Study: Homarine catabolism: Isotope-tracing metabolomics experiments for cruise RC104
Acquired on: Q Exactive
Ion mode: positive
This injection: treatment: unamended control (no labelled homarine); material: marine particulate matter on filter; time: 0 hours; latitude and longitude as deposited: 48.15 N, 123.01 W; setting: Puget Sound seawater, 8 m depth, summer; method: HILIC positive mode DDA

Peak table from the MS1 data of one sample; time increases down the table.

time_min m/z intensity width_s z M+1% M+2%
2.78 79.0218 1.2e4 29 - - -
2.80 193.1070 6.0e3 28 - - -
2.83 245.0952 7.0e3 25 - - -
2.85 89.0714 2.0e4 37 - - -
2.85 184.8888 1.2e4 106 - - -
2.85 275.1750 1.2e4 295 - - -
2.85 217.1067 1.0e4 20 - - -
2.85 146.0599 8.6e3 35 - - -
2.88 173.0807 7.4e3 17 - - -
2.90 124.0412 2.3e4 37 - - -
2.92 129.1386 9.0e3 74 - - -
2.92 124.0587 8.0e3 23 - - -
2.92 127.0502 6.9e3 46 - - -
2.92 126.0547 6.5e3 7 - - -
2.95 210.1334 1.6e4 56 - - -
2.95 106.9718 7.0e3 168 - - -
2.97 176.1432 9.8e3 324 - - -
2.97 111.0393 9.2e3 32 - - -
3.00 97.0400 3.1e4 37 - - -
3.00 147.9836 6.1e3 50 - - -
3.02 156.9905 3.5e4 6 - - -
3.02 338.1805 2.3e4 6 - - -
3.02 167.0926 2.1e4 32 - - -
3.02 73.0767 2.0e4 6 - - -
3.02 158.9860 1.5e4 9 - - -
3.02 101.0713 1.4e4 24 - - -
3.02 102.0665 1.1e4 13 - - -
3.02 168.0688 9.9e3 14 - - -
3.02 352.2590 7.3e3 26 - - -
3.02 126.0546 7.1e3 12 - - -
3.02 216.0663 7.1e3 153 - - -
3.02 187.1440 6.5e3 62 - - -
3.04 213.0939 8.1e3 10 - - -
3.04 304.2842 8.0e3 257 - - -
3.04 131.0815 6.3e3 25 - - -
3.07 217.1584 9.2e3 303 - - -
3.07 203.9334 7.0e3 188 - - -
3.07 111.0667 6.3e3 52 - - -
3.09 148.0966 9.2e3 15 - - -
3.09 149.1171 6.5e3 22 - - -
3.12 347.3053 6.1e3 47 - - -
3.12 93.0344 5.8e3 56 - - -
3.14 264.1075 7.5e3 54 - - -
3.14 399.3577 6.5e3 118 - - -
3.14 213.0943 6.4e3 19 - - -
3.19 153.1021 1.6e4 36 - - -
3.19 166.0611 8.6e3 34 - - -
3.19 160.0967 6.9e3 130 - - -
3.19 167.1066 6.1e3 98 - - -
3.19 140.1069 5.9e3 44 - - -
3.22 215.0888 1.0e4 62 - - -
3.22 148.0964 8.1e3 19 - - -
3.24 229.2272 7.6e3 56 - - -
3.27 208.0828 8.3e3 37 - - -
3.29 334.3100 7.1e3 74 - - -
3.29 264.1591 6.0e3 119 - - -
3.32 242.2224 2.2e4 106 - - -
3.32 138.0549 1.3e4 136 - - -
3.32 188.9575 5.8e3 59 - - -
3.34 316.1879 1.1e4 162 - - -
3.37 204.1423 6.0e3 45 - - -
3.42 190.9571 6.4e3 16 - - -
3.42 225.1208 5.8e3 43 - - -
3.49 246.0363 1.2e4 32 - - -
3.49 272.2581 6.8e3 81 - - -
3.49 373.9943 6.1e3 112 - - -
3.51 124.0412 1.9e4 53 - - -
3.51 219.1225 9.8e3 34 - - -
3.51 213.0935 6.2e3 24 - - -
3.51 171.1854 6.0e3 35 - - -
3.54 82.0657 4.2e4 27 - - -
3.54 96.0641 6.7e3 175 - - -
3.56 148.0967 7.7e3 12 - - -
3.56 344.2984 6.8e3 130 - - -
3.61 155.0337 2.0e4 24 - - -
3.61 267.1337 6.8e3 31 - - -
3.61 217.1066 6.6e3 25 - - -
3.61 157.0971 6.4e3 156 - - -
3.61 302.3049 6.0e3 77 - - -
3.61 246.2425 5.9e3 95 - - -
3.64 151.1157 7.1e3 39 - - -
3.64 88.1126 6.8e3 139 - - -
3.64 254.1595 6.6e3 43 - - -
3.64 198.1124 6.1e3 59 - - -
3.64 150.0774 5.8e3 28 - - -
3.66 111.0555 1.9e4 43 - - -
3.71 137.0650 8.6e3 34 - - -
3.74 141.0657 6.8e3 58 - - -
3.79 166.1073 7.1e3 71 - - -
3.79 163.0752 7.0e3 115 - - -
3.81 188.1280 9.8e3 43 - - -
3.81 270.1545 8.4e3 19 - - -
3.83 253.1060 9.3e3 33 - - -
3.86 165.0678 2.0e4 21 - - -
3.89 168.0654 1.0e4 28 - - -
3.89 128.0706 9.8e3 122 - - -
3.89 129.1023 5.8e3 82 - - -
3.91 116.0708 2.8e4 33 - - -
3.94 233.1494 2.0e4 56 - - -
3.94 121.0887 8.6e3 103 - - -
3.94 145.0970 8.5e3 52 - - -
3.94 222.0983 5.8e3 39 - - -
3.96 213.0941 7.0e3 42 - - -
3.96 206.1902 6.0e3 65 - - -
3.98 205.1069 1.3e4 28 - - -
3.98 157.1698 1.1e4 122 - - -
3.98 281.1492 9.5e3 50 - - -
4.01 229.1545 1.2e4 42 - - -
4.01 203.1065 6.0e3 130 - - -
4.06 221.0953 1.4e4 37 - - -
4.08 223.1174 1.8e4 30 - - -
4.08 355.3678 1.3e4 214 - - -
4.08 340.3481 8.1e3 71 - - -
4.11 153.0505 6.7e3 95 - - -
4.11 206.0670 6.5e3 28 - - -
4.16 210.0984 7.7e3 22 - - -
4.16 284.2944 7.1e3 247 - - -
4.18 231.2510 5.9e3 33 - - -
4.21 324.2165 9.7e3 279 - - -
4.21 240.8840 6.3e3 73 - - -
4.25 189.1232 4.3e4 55 1 14 -
4.25 358.2331 7.3e3 153 - - -
4.28 302.3050 6.2e3 46 - - -
4.31 195.1227 1.7e4 15 - - -
4.31 202.2164 1.0e4 30 - - -
4.31 204.0866 7.2e3 46 - - -
4.33 125.0379 2.0e4 8 - - -
4.33 158.0811 1.1e4 77 - - -
4.33 400.8869 1.0e4 146 - - -
4.33 278.2023 8.2e3 36 - - -
4.33 290.1706 7.0e3 57 - - -
4.33 250.1283 6.6e3 30 - - -
4.33 123.0554 6.2e3 13 - - -
4.35 253.1180 7.9e3 78 - - -
4.35 306.1808 7.3e3 123 - - -
4.38 176.0916 3.2e4 30 - - -
4.38 247.1650 7.2e3 287 - - -
4.41 165.0677 2.0e4 33 - - -
4.43 268.1540 5.8e3 40 - - -
4.45 246.0540 9.4e3 27 - - -
4.45 352.2590 5.8e3 30 - - -
4.48 195.1226 1.5e4 10 - - -
4.48 294.2060 7.1e3 218 - - -
4.53 216.0601 1.2e4 34 - - -
4.53 194.0672 7.2e3 28 - - -
4.53 354.3362 6.6e3 111 - - -
4.53 200.2008 6.0e3 22 - - -
4.58 257.2220 6.2e3 34 - - -
4.60 127.0325 3.2e4 33 - - -
4.60 165.0674 1.9e4 6 - - -
4.60 189.0689 7.1e3 26 - - -
4.60 206.1903 5.8e3 19 - - -
4.63 215.0676 2.0e4 38 - - -
4.63 101.0826 7.9e3 129 - - -
4.65 115.0868 1.2e4 37 - - -
4.65 140.1433 6.1e3 47 - - -
4.65 226.2105 6.1e3 27 - - -
4.65 162.0993 5.9e3 21 - - -
4.68 111.0667 7.2e3 134 - - -
4.75 195.1226 1.6e4 22 - - -
4.75 321.1652 6.5e3 29 - - -
4.75 176.0351 6.1e3 26 - - -
4.77 226.1282 2.8e4 31 - - -
4.77 219.1337 2.5e4 70 - - -
4.80 199.1109 8.0e3 22 - - -
4.85 118.0976 6.2e3 23 - - -
4.87 93.0343 7.1e3 28 - - -
4.87 223.1074 6.5e3 52 - - -
4.89 276.1074 1.2e4 34 - - -
4.89 272.2944 5.9e3 10 - - -
4.92 227.1540 7.1e3 221 - - -
4.94 120.1020 9.6e3 28 - - -
4.94 367.3315 9.4e3 156 - - -
4.97 269.1010 2.1e4 29 - - -
4.97 232.1541 1.1e4 64 - - -
4.99 143.0814 7.9e3 83 - - -
4.99 104.1073 7.4e3 131 - - -
4.99 215.1389 6.9e3 68 - - -
5.01 134.1175 1.1e4 28 - - -
5.01 174.1851 9.1e3 57 - - -
5.04 195.1226 1.4e4 10 - - -
5.04 170.0810 6.4e3 50 - - -
5.09 128.1070 8.9e3 49 - - -
5.09 137.9837 6.4e3 56 - - -
5.09 158.0436 6.2e3 25 - - -
5.11 147.9835 5.9e3 56 - - -
5.14 147.9592 1.3e4 176 - - -
5.14 213.0943 7.9e3 30 - - -
5.16 119.0353 3.4e4 27 - - -
5.16 129.1022 1.3e4 33 - - -
5.16 347.1491 8.5e3 27 - - -
5.16 493.3265 8.2e3 165 - - -
5.16 248.2006 7.0e3 91 - - -
5.16 334.0018 6.8e3 70 - - -
5.16 82.0486 5.9e3 82 - - -
5.16 268.1540 5.8e3 36 - - -
5.18 148.0964 6.2e3 25 - - -
5.21 198.0793 2.8e4 30 - - -
5.21 258.1697 1.2e4 39 - - -
5.21 160.0616 1.1e4 27 - - -
5.21 254.1594 1.0e4 29 - - -
5.23 219.0478 1.3e4 16 - - -
5.23 330.2634 7.2e3 101 - - -
5.23 109.0511 7.1e3 20 - - -
5.23 122.0714 6.4e3 60 - - -
5.23 94.0404 6.0e3 13 - - -
5.26 200.2007 6.5e3 36 - - -
5.26 213.1385 5.8e3 190 - - -
5.28 231.0837 3.4e4 25 - - -
5.28 215.0852 1.7e4 11 - - -
5.28 123.0554 1.5e4 16 - - -
5.28 186.1851 1.5e4 28 - - -
5.28 85.0514 1.5e4 9 - - -
5.28 135.6520 9.5e3 29 - - -
5.28 272.1423 8.8e3 20 - - -
5.28 179.0636 8.7e3 173 - - -
5.28 136.4731 8.6e3 28 - - -
5.28 273.1264 8.2e3 29 - - -
5.28 210.0582 8.2e3 31 - - -
5.28 199.1885 7.9e3 46 - - -
5.30 228.0686 3.3e4 22 - - -
5.30 349.1436 2.8e4 14 - - -
5.30 216.0962 1.5e4 32 - - -
5.30 195.1226 1.4e4 48 - - -
5.30 245.0952 1.3e4 28 - - -
5.30 172.1523 1.0e4 26 - - -
5.30 139.0500 8.8e3 41 - - -
5.30 77.0392 8.2e3 36 - - -
5.30 113.0711 7.9e3 38 - - -
5.30 111.0393 7.3e3 32 - - -
5.30 160.0227 7.2e3 25 - - -
5.30 121.0509 6.4e3 6 - - -
5.33 233.1117 2.6e4 26 - - -
5.33 96.0560 9.9e3 22 - - -
5.33 174.1123 9.3e3 30 - - -
5.33 93.0343 7.7e3 117 - - -
5.33 213.0938 6.1e3 13 - - -
5.35 95.0495 1.9e4 28 - - -
5.35 215.0890 1.8e4 20 - - -
5.35 159.0303 9.9e3 46 - - -
5.35 181.1626 8.5e3 48 - - -
5.35 112.0759 7.2e3 10 - - -
5.35 199.1691 7.2e3 306 - - -
5.38 216.0935 1.4e4 33 - - -
5.38 217.1068 8.3e3 85 - - -
5.38 213.1595 8.2e3 53 - - -
5.38 171.1378 7.4e3 204 - - -
5.38 73.0403 7.1e3 33 - - -
5.38 172.1330 6.6e3 36 - - -
5.38 347.3052 5.9e3 83 - - -
5.40 116.1071 2.8e4 28 - - -
5.40 156.1382 8.7e3 30 - - -
5.40 107.0858 6.2e3 51 - - -
5.40 228.1228 6.0e3 41 - - -
5.45 176.1069 6.1e3 54 - - -
5.47 277.9217 1.8e4 43 - - -
5.47 260.1602 1.7e4 105 - - -
5.47 129.0659 1.3e4 37 - - -
5.47 362.8990 8.3e3 45 - - -
5.47 340.3479 6.6e3 51 - - -
5.47 167.1065 6.2e3 45 - - -
5.50 257.2220 5.8e3 64 - - -
5.52 293.8954 9.5e3 41 - - -
5.52 332.8617 6.9e3 56 - - -
5.55 114.0664 2.9e4 28 - - -
5.55 192.9443 2.9e4 55 - - -
5.55 247.8843 1.2e4 72 - - -
5.55 168.0253 1.0e4 56 - - -
5.55 213.0938 7.8e3 28 - - -
5.55 149.1168 5.8e3 49 - - -
5.57 65.0267 1.2e4 154 - - -
5.57 208.9183 1.2e4 46 - - -
5.57 162.0993 6.4e3 26 - - -
5.57 140.0817 5.8e3 45 - - -
5.59 83.0563 1.2e4 12 - - -
5.64 319.0542 2.5e4 125 - - -
5.64 163.0752 7.5e3 32 - - -
5.64 147.0803 6.1e3 122 - - -
5.67 313.1430 1.1e4 130 - - -
5.67 300.9975 9.8e3 52 - - -
5.67 158.0963 7.8e3 304 - - -
5.72 259.1650 1.2e4 45 - - -
5.72 149.1162 6.4e3 32 - - -
5.74 209.0518 1.8e4 69 - - -
5.74 229.0681 6.1e3 20 - - -
5.77 123.9408 2.6e4 63 - - -
5.77 117.0660 1.0e4 74 - - -
5.79 139.0518 2.7e4 13 - - -
5.79 296.0453 5.9e3 27 - - -
5.82 138.4750 9.9e3 10 - - -
5.82 67.0297 6.6e3 58 - - -
5.84 371.3264 1.3e4 143 - - -
5.84 278.2111 1.0e4 172 - - -
5.84 172.1694 9.8e3 37 - - -
5.86 124.0411 2.2e4 106 - - -
5.86 196.0828 9.8e3 39 - - -
5.86 183.1603 6.5e3 148 - - -
5.88 192.0090 9.7e3 27 - - -
5.88 138.0840 9.0e3 22 - - -
5.88 186.2215 6.8e3 142 - - -
5.91 171.0797 1.5e4 24 - - -
5.91 138.0244 1.2e4 16 - - -
5.91 237.1958 8.3e3 24 - - -
5.93 176.0351 3.6e4 24 - - -
5.93 680.4792 1.0e4 104 - - -
5.93 176.1069 7.4e3 11 - - -
5.93 293.2219 6.2e3 10 - - -
5.96 187.1262 9.5e3 69 - - -
5.96 188.1280 8.3e3 110 - - -
5.98 138.4749 2.2e4 19 - - -
5.98 124.0951 1.0e4 232 - - -
5.98 138.1402 7.7e3 7 - - -
5.98 231.2510 7.0e3 63 - - -
5.98 146.0810 6.3e3 105 - - -
6.00 83.0561 1.6e4 17 - - -
6.00 132.0556 9.5e3 23 - - -
6.00 202.1801 6.8e3 14 - - -
6.00 99.0920 6.0e3 7 - - -
6.03 165.1385 9.9e3 183 - - -
6.03 189.0732 7.9e3 46 - - -
6.03 144.1018 7.5e3 29 - - -
6.03 136.9708 6.8e3 45 - - -
6.03 214.1800 6.3e3 16 - - -
6.03 73.0403 6.0e3 46 - - -
6.05 84.0579 3.8e4 125 - - -
6.05 404.0316 1.4e4 71 - - -
6.05 536.1644 1.2e4 27 - - -
6.05 358.2331 9.8e3 66 - - -
6.05 140.1068 7.0e3 94 - - -
6.05 267.1716 6.7e3 39 - - -
6.05 138.9683 6.5e3 13 - - -
6.07 148.9933 3.4e4 68 - - -
6.07 138.0246 2.6e4 11 - - -
6.07 160.0367 2.5e4 20 - - -
6.07 196.0037 2.3e4 23 - - -
6.07 83.0657 1.9e4 55 - - -
6.07 110.0603 1.3e4 50 - - -
6.07 400.2436 1.0e4 94 - - -
6.07 79.0422 8.6e3 46 - - -
6.07 427.1075 7.6e3 16 - - -
6.07 138.0749 7.3e3 20 - - -
6.07 427.3888 6.9e3 137 - - -
6.07 138.1691 6.9e3 13 - - -
6.07 83.0469 6.4e3 33 - - -
6.10 215.0871 1.2e4 45 - - -
6.10 146.0752 1.0e4 27 - - -
6.10 138.0828 9.9e3 17 - - -
6.10 144.0655 8.6e3 33 - - -
6.10 330.2634 7.8e3 129 - - -
6.10 394.3520 7.7e3 17 - - -
6.10 224.0948 6.6e3 32 - - -
6.10 139.0690 6.5e3 20 - - -
6.10 264.1591 6.4e3 82 - - -
6.12 195.1226 1.3e4 45 - - -
6.12 133.0759 7.1e3 28 - - -
6.12 213.1384 6.9e3 40 - - -
6.12 128.0818 6.1e3 104 - - -
6.15 343.2951 3.5e4 255 - - -
6.15 273.2533 1.6e4 62 - - -
6.15 166.0722 1.1e4 60 - - -
6.15 244.1905 9.2e3 108 - - -
6.15 211.1691 9.0e3 43 - - -
6.15 316.2842 8.8e3 147 - - -
6.15 302.3049 6.5e3 9 - - -
6.15 358.2008 6.2e3 26 - - -
6.15 293.8954 6.2e3 24 - - -
6.15 222.1486 5.8e3 43 - - -
6.17 93.0576 2.2e4 23 - - -
6.17 428.2749 1.4e4 47 - - -
6.17 520.3545 1.4e4 56 - - -
6.17 242.1577 9.9e3 62 - - -
6.17 149.1162 6.7e3 90 - - -
6.17 221.1363 6.5e3 66 - - -
6.17 352.2589 6.2e3 6 - - -
6.20 126.0662 1.7e4 82 - - -
6.20 91.0421 1.5e4 62 - - -
6.20 78.0344 1.1e4 17 - - -
6.20 138.0352 9.5e3 11 - - -
6.20 708.5104 9.2e3 84 - - -
6.20 289.0402 9.1e3 27 - - -
6.20 137.9397 8.5e3 23 - - -
6.20 176.0176 8.4e3 26 - - -
6.20 475.2966 8.3e3 63 - - -
6.20 385.3612 7.8e3 141 - - -
6.20 354.3361 7.0e3 93 - - -
6.20 214.1799 6.5e3 26 - - -
6.20 212.0325 6.4e3 9 - - -
6.20 218.1538 6.4e3 108 - - -
6.20 213.0941 6.3e3 20 - - -
6.20 200.2007 6.1e3 26 - - -
6.22 137.6361 4.0e4 18 - - -
6.22 138.4755 3.7e4 16 - - -
6.22 261.1206 2.3e4 245 - - -
6.22 83.0560 1.9e4 10 - - -
6.22 95.0689 1.7e4 21 - - -
6.22 135.1015 1.1e4 123 - - -
6.22 420.3312 8.4e3 104 - - -
6.22 240.2319 8.4e3 69 - - -
6.22 155.1177 7.8e3 88 - - -
6.22 134.1174 7.7e3 41 - - -
